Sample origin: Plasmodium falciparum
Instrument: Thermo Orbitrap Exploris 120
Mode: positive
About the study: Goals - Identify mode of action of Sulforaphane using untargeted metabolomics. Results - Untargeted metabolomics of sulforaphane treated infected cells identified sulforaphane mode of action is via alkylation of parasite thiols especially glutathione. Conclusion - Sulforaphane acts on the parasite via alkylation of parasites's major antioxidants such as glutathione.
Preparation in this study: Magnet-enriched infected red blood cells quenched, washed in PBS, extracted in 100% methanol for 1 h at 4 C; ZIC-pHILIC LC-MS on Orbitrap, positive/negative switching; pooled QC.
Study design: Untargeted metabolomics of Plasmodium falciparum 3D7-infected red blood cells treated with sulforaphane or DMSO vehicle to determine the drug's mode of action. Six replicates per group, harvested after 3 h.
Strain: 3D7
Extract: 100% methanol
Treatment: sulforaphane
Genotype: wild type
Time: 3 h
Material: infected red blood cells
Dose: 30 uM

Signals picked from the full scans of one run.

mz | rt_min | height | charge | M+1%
679.481 | 13.69 | 2.5e5 | - | -
497.337 | 13.69 | 2.4e5 | - | -
266.897 | 13.71 | 3.8e5 | - | -
310.877 | 13.74 | 3.5e5 | - | -
606.085 | 13.74 | 2.7e5 | - | -
621.384 | 13.75 | 4.3e5 | - | -
356.076 | 13.75 | 3.4e5 | - | -
75.502 | 13.78 | 2.3e6 | - | -
716.726 | 13.78 | 3.4e5 | - | -
661.362 | 13.78 | 3.2e5 | - | -
307.212 | 13.78 | 3.1e5 | - | -
340.281 | 13.78 | 2.8e5 | 2 | 42
72.081 | 13.80 | 1.9e6 | - | -
270.885 | 13.80 | 3.6e5 | - | -
276.728 | 13.80 | 2.7e5 | - | -
396.219 | 13.80 | 2.5e5 | - | -
213.178 | 13.80 | 2.5e5 | - | -
453.377 | 13.80 | 2.5e5 | - | -
453.323 | 13.81 | 7.4e5 | - | -
446.323 | 13.81 | 2.8e5 | - | -
164.930 | 13.81 | 2.5e5 | - | -
285.241 | 13.83 | 2.2e6 | - | -
453.370 | 13.83 | 3.1e5 | - | -
91.095 | 13.84 | 3.0e5 | - | -
682.521 | 13.86 | 8.8e5 | - | -
454.848 | 13.86 | 2.6e5 | - | -
660.210 | 13.86 | 2.4e5 | - | -
952.967 | 13.87 | 3.0e5 | - | -
859.568 | 13.87 | 2.5e5 | - | -
75.502 | 13.89 | 2.6e6 | - | -
471.374 | 13.89 | 1.2e6 | - | -
778.154 | 13.89 | 7.4e5 | - | -
614.421 | 13.89 | 6.8e5 | - | -
272.233 | 13.89 | 6.8e5 | - | -
778.518 | 13.89 | 5.1e5 | - | -
462.851 | 13.89 | 4.4e5 | - | -
456.353 | 13.89 | 4.3e5 | - | -
716.391 | 13.89 | 4.1e5 | - | -
348.257 | 13.89 | 3.7e5 | - | -
857.068 | 13.89 | 2.8e5 | 1 | 74
857.470 | 13.91 | 1.4e6 | - | -
206.653 | 13.91 | 1.2e6 | - | -
779.974 | 13.91 | 7.6e5 | - | -
204.913 | 13.91 | 5.0e5 | - | -
705.223 | 13.91 | 4.5e5 | - | -
164.920 | 13.91 | 4.1e5 | - | -
855.868 | 13.91 | 3.5e5 | - | -
716.642 | 13.91 | 3.3e5 | - | -
855.967 | 13.91 | 2.9e5 | - | -
612.767 | 13.91 | 2.8e5 | - | -
284.870 | 13.91 | 2.8e5 | - | -
331.254 | 13.91 | 2.6e5 | - | -
769.241 | 13.91 | 2.5e5 | - | -
779.336 | 13.92 | 1.6e6 | - | -
714.392 | 13.92 | 1.4e6 | - | -
123.055 | 13.92 | 1.2e6 | - | -
857.570 | 13.92 | 1.2e6 | - | -
75.613 | 13.92 | 1.0e6 | - | -
713.475 | 13.92 | 9.2e5 | - | -
453.364 | 13.92 | 8.7e5 | 1 | 26
340.273 | 13.92 | 8.3e5 | - | -
713.308 | 13.92 | 6.5e5 | 3 | 120
778.427 | 13.92 | 5.4e5 | - | -
769.151 | 13.92 | 5.2e5 | - | -
705.140 | 13.92 | 4.8e5 | - | -
227.183 | 13.92 | 4.5e5 | - | -
616.177 | 13.92 | 3.5e5 | - | -
780.155 | 13.92 | 3.2e5 | - | -
526.373 | 13.92 | 3.2e5 | - | -
708.640 | 13.92 | 3.1e5 | - | -
781.608 | 13.92 | 2.8e5 | - | -
340.238 | 13.92 | 2.8e5 | - | -
856.068 | 13.92 | 2.6e5 | - | -
680.013 | 13.92 | 2.5e5 | - | -
79.405 | 13.92 | 2.5e5 | - | -
779.701 | 13.94 | 2.5e6 | - | -
779.792 | 13.94 | 2.2e6 | - | -
724.570 | 13.94 | 1.8e6 | 1 | 47
418.291 | 13.94 | 1.1e6 | - | -
715.144 | 13.94 | 1.0e6 | - | -
857.169 | 13.94 | 7.2e5 | - | -
780.065 | 13.94 | 6.4e5 | - | -
262.888 | 13.94 | 6.0e5 | - | -
769.515 | 13.94 | 4.0e5 | - | -
412.797 | 13.94 | 3.9e5 | - | -
713.810 | 13.94 | 3.4e5 | - | -
712.223 | 13.94 | 3.2e5 | - | -
779.428 | 13.95 | 2.3e6 | - | -
715.060 | 13.95 | 1.8e6 | - | -
713.559 | 13.95 | 1.1e6 | - | -
659.594 | 13.95 | 5.3e5 | - | -
713.225 | 13.95 | 4.9e5 | - | -
142.939 | 13.95 | 4.8e5 | - | -
857.870 | 13.95 | 4.7e5 | - | -
348.773 | 13.95 | 3.6e5 | - | -
952.856 | 13.95 | 3.5e5 | - | -
716.724 | 13.95 | 3.3e5 | - | -
469.339 | 13.95 | 2.7e5 | - | -
704.888 | 13.95 | 2.6e5 | - | -
774.514 | 13.95 | 2.5e5 | - | -
